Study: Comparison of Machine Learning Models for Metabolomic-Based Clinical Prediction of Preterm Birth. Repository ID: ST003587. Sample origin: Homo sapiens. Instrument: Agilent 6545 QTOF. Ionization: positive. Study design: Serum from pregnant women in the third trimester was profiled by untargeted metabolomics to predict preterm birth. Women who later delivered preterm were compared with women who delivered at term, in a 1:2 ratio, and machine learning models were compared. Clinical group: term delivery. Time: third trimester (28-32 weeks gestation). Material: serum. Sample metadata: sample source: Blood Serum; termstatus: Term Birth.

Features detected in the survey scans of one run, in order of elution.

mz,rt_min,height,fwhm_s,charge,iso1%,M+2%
242.100,1.23,4.8e2,4,-,-,-
98.059,1.23,4.4e2,2,-,-,-
213.036,1.23,3.9e2,2,-,-,-
210.110,1.23,3.8e2,3,-,-,-
232.025,1.23,3.3e2,2,-,-,-
207.044,1.23,3.3e2,3,-,-,-
176.065,1.23,9.4e2,3,-,-,-
289.088,1.23,8.5e2,7,-,-,-
94.017,1.23,8.4e2,4,-,-,-
175.047,1.23,8.4e2,6,-,-,-
174.013,1.23,6.4e2,3,-,-,-
273.093,1.23,6.3e2,7,-,-,-
178.122,1.23,6.1e2,5,-,-,-
172.040,1.23,5.6e2,4,-,-,-
260.079,1.23,5.2e2,3,-,-,-
122.096,1.23,5.2e2,8,-,-,-
215.089,1.23,5.0e2,7,-,-,-
471.229,1.23,4.7e2,4,-,-,-
314.118,1.23,4.6e2,2,-,-,-
227.011,1.23,4.3e2,7,-,-,-
259.128,1.23,3.5e2,2,-,-,-
212.999,1.23,3.4e2,2,-,-,-
278.645,1.23,3.3e2,3,-,-,-
195.073,1.23,2.9e2,3,-,-,-
201.073,1.24,9.4e2,6,-,-,-
365.140,1.24,5.7e2,5,-,-,-
353.011,1.24,4.8e2,5,-,-,-
328.136,1.24,2.7e2,3,-,-,-
199.057,1.24,8.7e2,7,-,-,-
185.984,1.24,6.3e2,7,-,-,-
111.967,1.26,3.5e2,2,-,-,-
289.018,1.26,3.1e2,2,-,-,-
81.937,1.26,2.8e2,2,-,-,-
247.015,1.27,3.9e2,6,-,-,-
306.010,1.28,3.4e2,3,-,-,-
98.984,1.28,3.2e2,4,-,-,-
115.961,1.31,4.2e2,41,-,-,-
149.019,1.33,7.2e2,5,-,-,-
235.048,1.33,3.4e2,4,-,-,-
86.060,1.35,3.2e2,3,-,-,-
98.961,1.36,3.2e2,5,-,-,-
185.078,1.40,7.6e2,7,-,-,-
98.984,1.41,3.1e2,5,-,-,-
172.096,1.41,4.0e2,7,-,-,-
198.989,1.41,2.7e2,2,-,-,-
191.971,1.42,4.4e2,31,-,-,-
109.076,1.42,4.0e2,3,-,-,-
100.075,1.42,3.1e2,7,-,-,-
182.960,1.43,2.8e2,5,-,-,-
244.993,1.44,6.4e2,10,-,-,-
193.974,1.44,6.0e2,11,-,-,-
87.924,1.44,5.1e2,91,-,-,-
184.985,1.44,2.7e2,8,-,-,-
128.070,1.45,5.1e2,7,-,-,-
91.007,1.45,3.1e2,4,-,-,-
130.007,1.46,3.1e2,1,-,-,-
81.937,1.46,2.8e2,5,-,-,-
234.999,1.46,5.6e2,8,-,-,-
173.030,1.46,3.1e2,4,-,-,-
269.053,1.48,4.3e2,18,-,-,-
142.960,1.49,5.2e2,38,-,-,-
182.961,1.49,2.6e2,3,-,-,-
112.956,1.50,4.9e2,42,-,-,-
168.063,1.50,3.4e2,10,-,-,-
184.003,1.50,3.3e2,11,-,-,-
199.976,1.51,3.0e2,5,-,-,-
198.989,1.52,3.5e2,11,-,-,-
88.952,1.53,2.5e2,3,-,-,-
181.025,1.53,9.4e2,5,-,-,-
130.966,1.54,4.9e2,84,-,-,-
213.072,1.54,4.8e2,12,-,-,-
149.019,1.55,4.5e2,5,-,-,-
140.951,1.56,4.7e2,37,-,-,-
202.179,1.56,3.1e2,4,-,-,-
184.003,1.57,3.8e2,3,-,-,-
959.962,1.57,2.5e2,8,-,-,-
124.014,1.58,3.1e2,3,-,-,-
131.929,1.59,2.5e2,4,-,-,-
116.070,1.60,8.1e2,4,-,-,-
90.976,1.62,7.1e2,175,-,-,-
81.937,1.63,2.7e2,4,-,-,-
91.006,1.65,3.9e2,13,-,-,-
155.068,1.65,4.3e2,3,-,-,-
133.105,1.66,7.5e2,17,-,-,-
130.007,1.66,3.4e2,5,-,-,-
231.083,1.67,2.7e2,6,-,-,-
173.030,1.67,3.1e2,2,-,-,-
198.989,1.67,2.8e2,4,-,-,-
255.083,1.68,3.3e2,5,-,-,-
69.495,1.69,4.8e2,31,-,-,-
143.067,1.69,4.7e2,12,-,-,-
139.963,1.70,4.5e2,73,-,-,-
124.990,1.71,3.6e2,2,-,-,-
67.996,1.72,4.5e2,72,-,-,-
173.030,1.73,3.2e2,6,-,-,-
155.051,1.74,4.7e2,3,-,-,-
230.889,1.75,2.4e2,3,-,-,-
199.975,1.76,4.1e2,19,-,-,-
91.007,1.76,3.9e2,6,-,-,-
137.019,1.77,3.1e2,8,-,-,-
184.985,1.77,3.0e2,4,-,-,-
94.504,1.77,3.0e2,4,-,-,-
141.071,1.78,4.1e2,13,-,-,-
88.952,1.78,3.4e2,3,-,-,-
194.117,1.80,3.0e2,3,-,-,-
143.033,1.81,2.5e2,3,-,-,-
204.123,1.82,3.2e2,3,-,-,-
144.990,1.82,3.0e2,3,-,-,-
88.509,1.82,6.6e2,42,-,-,-
171.020,1.83,5.4e2,5,-,-,-
115.961,1.84,3.3e2,5,-,-,-
189.007,1.85,4.6e2,4,-,-,-
100.075,1.86,3.3e2,13,-,-,-
194.118,1.87,3.0e2,3,-,-,-
124.990,1.88,2.9e2,3,-,-,-
113.523,1.88,6.9e2,5,-,-,-
231.017,1.88,2.9e2,2,-,-,-
130.007,1.89,3.2e2,9,-,-,-
91.007,1.90,3.6e2,21,-,-,-
90.091,1.90,2.5e2,3,-,-,-
190.105,1.92,5.3e2,10,-,-,-
183.062,1.92,2.8e2,2,-,-,-
112.990,1.93,3.2e2,1,-,-,-
189.013,1.94,4.5e2,2,-,-,-
316.135,1.94,4.5e2,6,-,-,-
184.003,1.95,3.8e2,22,-,-,-
199.975,1.95,2.8e2,7,-,-,-
130.007,1.95,2.7e2,3,-,-,-
199.057,1.96,6.9e2,7,-,-,-
115.961,1.97,3.4e2,10,-,-,-
220.934,1.97,2.5e2,3,-,-,-
144.048,1.98,3.5e2,2,-,-,-
182.961,1.99,2.6e2,2,-,-,-
187.094,2.03,6.0e2,4,-,-,-
231.083,2.04,7.8e2,7,-,-,-
192.940,2.04,2.6e2,3,-,-,-
189.043,2.05,5.7e2,5,-,-,-
124.014,2.05,3.6e2,4,-,-,-
116.975,2.05,3.4e2,2,-,-,-
137.019,2.05,3.3e2,3,-,-,-
140.951,2.07,4.3e2,18,-,-,-
959.962,2.07,3.0e2,18,-,-,-
203.053,2.08,2.6e2,3,-,-,-
194.935,2.10,2.6e2,5,-,-,-
130.007,2.12,3.0e2,8,-,-,-
123.092,2.13,3.2e2,5,-,-,-
192.940,2.14,3.5e2,2,-,-,-
173.030,2.15,3.3e2,24,-,-,-
112.956,2.15,3.5e2,17,-,-,-
110.008,2.16,6.7e2,99,-,-,-
112.990,2.16,2.5e2,3,-,-,-
98.518,2.18,3.4e2,1,-,-,-
142.960,2.18,3.1e2,7,-,-,-
171.062,2.18,4.4e2,17,-,-,-
155.001,2.19,5.8e2,5,-,-,-
157.047,2.19,5.6e2,4,-,-,-
140.951,2.20,3.0e2,6,-,-,-
181.985,2.20,3.0e2,2,-,-,-
116.975,2.20,3.3e2,2,-,-,-
167.012,2.21,7.4e2,165,-,-,-
213.073,2.21,5.3e2,6,-,-,-
192.940,2.21,2.7e2,3,-,-,-
143.067,2.22,9.1e2,4,-,-,-
130.008,2.23,3.1e2,6,-,-,-
188.918,2.24,3.0e2,3,-,-,-
959.962,2.25,2.9e2,6,-,-,-
88.952,2.29,3.7e2,6,-,-,-
194.935,2.29,3.3e2,10,-,-,-
164.032,2.32,3.2e2,4,-,-,-
243.083,2.32,3.2e2,4,-,-,-
123.091,2.33,3.3e2,13,-,-,-
115.961,2.34,3.6e2,9,-,-,-
199.975,2.34,3.9e2,19,-,-,-
91.006,2.34,3.8e2,10,-,-,-
188.918,2.34,2.9e2,9,-,-,-
185.079,2.35,3.0e2,5,-,-,-
227.186,2.35,2.7e2,3,-,-,-
124.014,2.35,2.6e2,7,-,-,-
145.035,2.36,8.1e2,143,-,-,-
195.082,2.37,3.9e2,9,-,-,-
112.990,2.37,3.1e2,2,-,-,-
194.118,2.37,3.7e2,3,-,-,-
105.934,2.37,2.6e2,3,-,-,-
104.008,2.39,9.1e2,117,-,-,-
209.092,2.39,5.8e2,5,-,-,-
69.495,2.39,4.8e2,44,-,-,-
144.991,2.40,3.5e2,7,-,-,-
112.956,2.40,3.5e2,13,-,-,-
130.086,2.41,4.9e2,3,-,-,-
194.935,2.41,3.0e2,3,-,-,-
163.034,2.41,3.9e2,4,-,-,-
111.091,2.41,3.1e2,3,-,-,-
201.073,2.42,5.1e2,4,-,-,-
328.138,2.42,3.7e2,13,-,-,-
192.979,2.42,3.3e2,3,-,-,-
123.091,2.43,3.0e2,2,-,-,-
305.146,2.45,6.8e2,20,-,-,-
210.049,2.45,5.4e2,6,-,-,-
91.054,2.45,4.9e2,5,-,-,-
188.068,2.45,3.6e2,4,-,-,-
107.049,2.45,8.4e2,6,-,-,-
149.059,2.45,7.6e2,4,-,-,-
169.047,2.45,3.6e2,3,-,-,-
104.057,2.46,6.2e2,5,-,-,-
77.039,2.46,4.7e2,5,-,-,-
181.985,2.46,3.0e2,6,-,-,-
140.952,2.47,3.1e2,3,-,-,-
88.952,2.48,3.1e2,12,-,-,-
67.996,2.50,3.3e2,6,-,-,-
192.941,2.50,3.0e2,3,-,-,-
116.976,2.50,2.6e2,5,-,-,-
91.007,2.51,3.2e2,3,-,-,-
227.088,2.53,7.1e2,12,-,-,-
194.935,2.53,3.0e2,4,-,-,-
229.068,2.55,3.8e2,5,-,-,-
199.057,2.55,6.6e2,5,-,-,-
189.043,2.55,6.4e2,4,-,-,-
943.988,2.55,5.3e2,133,-,-,-
139.963,2.56,3.7e2,8,-,-,-
115.961,2.56,3.2e2,13,-,-,-
92.535,2.58,4.5e2,3,-,-,-
142.961,2.58,3.8e2,18,-,-,-
183.062,2.59,4.8e2,11,-,-,-
112.956,2.59,3.2e2,8,-,-,-
199.976,2.59,2.8e2,7,-,-,-
173.030,2.60,3.9e2,50,-,-,-
67.996,2.61,4.7e2,3,-,-,-
203.052,2.61,4.2e2,6,-,-,-
116.975,2.61,3.7e2,6,-,-,-
220.933,2.61,3.1e2,3,-,-,-
88.509,2.62,5.3e2,44,-,-,-
959.961,2.62,3.1e2,19,-,-,-
204.123,2.62,2.7e2,2,-,-,-
66.004,2.62,4.4e2,20,-,-,-
114.091,2.63,3.6e2,2,-,-,-
90.091,2.67,6.3e2,10,-,-,-
140.951,2.68,3.3e2,13,-,-,-
192.062,2.69,5.9e2,5,-,-,-
194.935,2.69,3.6e2,10,-,-,-
144.990,2.71,4.0e2,3,-,-,-
142.960,2.72,2.6e2,4,-,-,-
188.918,2.72,2.5e2,4,-,-,-
214.917,2.72,5.3e2,151,-,-,-
67.996,2.72,3.8e2,7,-,-,-
959.962,2.73,3.4e2,11,-,-,-
106.004,2.75,6.0e2,101,-,-,-
194.117,2.75,5.5e2,29,-,-,-
205.044,2.75,5.3e2,4,-,-,-
192.941,2.76,2.9e2,3,-,-,-
112.028,2.77,3.9e2,8,-,-,-
88.952,2.77,3.1e2,2,-,-,-
202.143,2.78,6.7e2,4,-,-,-
168.063,2.78,7.4e2,4,-,-,-
131.001,2.78,3.3e2,10,-,-,-
231.907,2.79,3.0e2,5,-,-,-
185.078,2.81,4.2e2,5,-,-,-
115.961,2.81,3.1e2,7,-,-,-
207.087,2.82,6.8e2,5,-,-,-
194.935,2.82,3.3e2,8,-,-,-
192.941,2.82,3.1e2,3,-,-,-
130.966,2.83,4.0e2,9,-,-,-
130.008,2.83,3.3e2,7,-,-,-
147.052,2.84,4.5e2,4,-,-,-
171.062,2.84,5.7e2,3,-,-,-
91.006,2.85,3.8e2,18,-,-,-
88.952,2.85,3.1e2,4,-,-,-
64.016,2.85,3.4e2,3,-,-,-
167.067,2.87,4.1e2,4,-,-,-
144.984,2.87,3.6e2,4,-,-,-
139.963,2.87,3.6e2,7,-,-,-
123.092,2.88,8.9e2,27,-,-,-
69.495,2.88,3.8e2,6,-,-,-
102.091,2.89,5.6e2,5,-,-,-
67.996,2.89,3.3e2,4,-,-,-
243.083,2.90,3.6e2,4,-,-,-
235.960,2.91,2.8e2,4,-,-,-
195.122,2.92,8.8e2,4,-,-,-
122.096,2.92,4.6e2,27,-,-,-
117.039,2.92,4.1e2,4,-,-,-
164.068,2.92,4.0e2,3,-,-,-
219.053,2.92,4.8e2,2,-,-,-
178.123,2.92,4.6e2,35,-,-,-
279.073,2.92,3.9e2,3,-,-,-
130.007,2.93,3.9e2,4,-,-,-
192.940,2.93,2.9e2,3,-,-,-
229.104,2.94,5.0e2,7,-,-,-
87.924,2.94,3.2e2,5,-,-,-
181.047,2.95,3.2e2,2,-,-,-
228.120,2.95,8.1e2,4,-,-,-
125.107,2.95,3.9e2,3,-,-,-
194.935,2.95,3.5e2,6,-,-,-
144.984,2.95,3.4e2,7,-,-,-
183.063,2.95,3.2e2,4,-,-,-
138.052,2.96,9.7e2,4,-,-,-
66.004,2.96,3.2e2,7,-,-,-
180.063,2.96,2.9e2,3,-,-,-
211.093,2.97,3.5e2,3,-,-,-
231.083,2.98,5.3e2,4,-,-,-
116.070,2.98,3.5e2,4,-,-,-
171.062,2.98,8.1e2,4,-,-,-
305.119,2.98,3.4e2,6,-,-,-
112.956,2.98,2.2e2,4,-,-,-
185.042,2.99,8.7e2,4,-,-,-
220.934,3.00,3.2e2,3,-,-,-
115.961,3.02,2.6e2,5,-,-,-
130.008,3.03,3.5e2,2,-,-,-
268.115,3.03,5.9e2,4,-,-,-
192.941,3.04,3.7e2,20,-,-,-
201.073,3.04,5.4e2,5,-,-,-
88.952,3.04,2.4e2,3,-,-,-
140.951,3.04,2.4e2,2,-,-,-
176.073,3.05,7.0e2,4,-,-,-
171.099,3.05,7.1e2,4,-,-,-
271.040,3.05,6.2e2,3,-,-,-
185.078,3.05,4.3e2,2,-,-,-
229.068,3.06,5.6e2,3,-,-,-
69.495,3.06,4.4e2,12,-,-,-
265.023,3.06,3.8e2,3,-,-,-
194.935,3.06,3.2e2,6,-,-,-
66.004,3.06,4.0e2,10,-,-,-
229.104,3.06,3.4e2,6,-,-,-
261.127,3.08,2.6e2,4,-,-,-
131.001,3.09,2.7e2,4,-,-,-
169.097,3.09,7.5e2,4,-,-,-
67.996,3.11,3.8e2,8,-,-,-
140.951,3.12,2.7e2,2,-,-,-
219.053,3.13,8.0e2,5,-,-,-
171.062,3.13,5.2e2,3,-,-,-
107.541,3.13,3.1e2,2,-,-,-
224.089,3.13,2.9e2,4,-,-,-
183.063,3.15,2.9e2,3,-,-,-
227.138,3.16,4.7e2,6,-,-,-
213.073,3.16,8.7e2,4,-,-,-
258.205,3.17,6.8e2,4,-,-,-
131.001,3.19,3.5e2,3,-,-,-
88.952,3.19,3.1e2,3,-,-,-
130.965,3.20,2.9e2,3,-,-,-
208.094,3.22,2.5e2,5,-,-,-
91.007,3.22,4.0e2,11,-,-,-
215.089,3.22,3.9e2,3,-,-,-
268.115,3.23,3.2e2,2,-,-,-
211.093,3.24,4.6e2,14,-,-,-
303.140,3.24,2.8e2,3,-,-,-
66.004,3.24,2.3e2,2,-,-,-
140.143,3.25,8.0e2,4,-,-,-
140.107,3.25,3.6e2,2,-,-,-
130.008,3.25,2.9e2,3,-,-,-
257.098,3.26,4.7e2,3,-,-,-
332.205,3.27,9.7e2,3,-,-,-
305.146,3.27,5.6e2,11,-,-,-
185.114,3.27,4.2e2,2,-,-,-
69.495,3.27,3.7e2,5,-,-,-
173.030,3.29,3.3e2,15,-,-,-
194.936,3.29,2.5e2,2,-,-,-
213.072,3.30,2.5e2,2,-,-,-
243.083,3.31,8.3e2,6,-,-,-
181.083,3.31,5.5e2,7,-,-,-
144.983,3.31,3.8e2,18,-,-,-
199.058,3.32,4.2e2,4,-,-,-
195.074,3.33,4.5e2,3,-,-,-
127.074,3.34,9.3e2,5,-,-,-
182.079,3.34,4.3e2,3,-,-,-
122.096,3.34,3.2e2,3,-,-,-
367.148,3.34,7.4e2,6,-,-,-
207.060,3.35,7.4e2,3,-,-,-
247.048,3.35,5.0e2,2,-,-,-
229.104,3.36,4.2e2,14,-,-,-
275.085,3.37,3.7e2,2,-,-,-
130.966,3.37,3.0e2,5,-,-,-
66.004,3.37,2.7e2,2,-,-,-
223.107,3.39,8.6e2,3,-,-,-
323.100,3.39,3.6e2,2,-,-,-
194.934,3.39,3.0e2,2,-,-,-
239.148,3.40,5.6e2,4,-,-,-
187.088,3.40,5.3e2,3,-,-,-
139.051,3.40,5.3e2,3,-,-,-
192.941,3.40,3.3e2,4,-,-,-
202.086,3.41,3.2e2,2,-,-,-
64.016,3.41,2.3e2,3,-,-,-
178.084,3.41,5.5e2,7,-,-,-
293.146,3.41,4.5e2,5,-,-,-
135.101,3.42,9.3e2,3,-,-,-
219.053,3.42,5.7e2,6,-,-,-
227.088,3.42,9.5e2,3,-,-,-
140.951,3.42,2.9e2,9,-,-,-
181.072,3.44,5.8e2,4,-,-,-
203.054,3.45,4.4e2,2,-,-,-
257.098,3.45,8.8e2,5,-,-,-
170.060,3.45,8.6e2,4,-,-,-
130.065,3.45,6.9e2,4,-,-,-
66.004,3.45,2.9e2,1,-,-,-
275.109,3.46,8.2e2,4,-,-,-
229.104,3.46,4.5e2,5,-,-,-
301.125,3.46,4.4e2,4,-,-,-
143.072,3.46,4.1e2,3,-,-,-
209.078,3.46,7.6e2,3,-,-,-
249.061,3.46,6.3e2,3,-,-,-
434.224,3.46,3.7e2,5,-,-,-
306.038,3.46,3.3e2,2,-,-,-
173.029,3.46,2.9e2,3,-,-,-
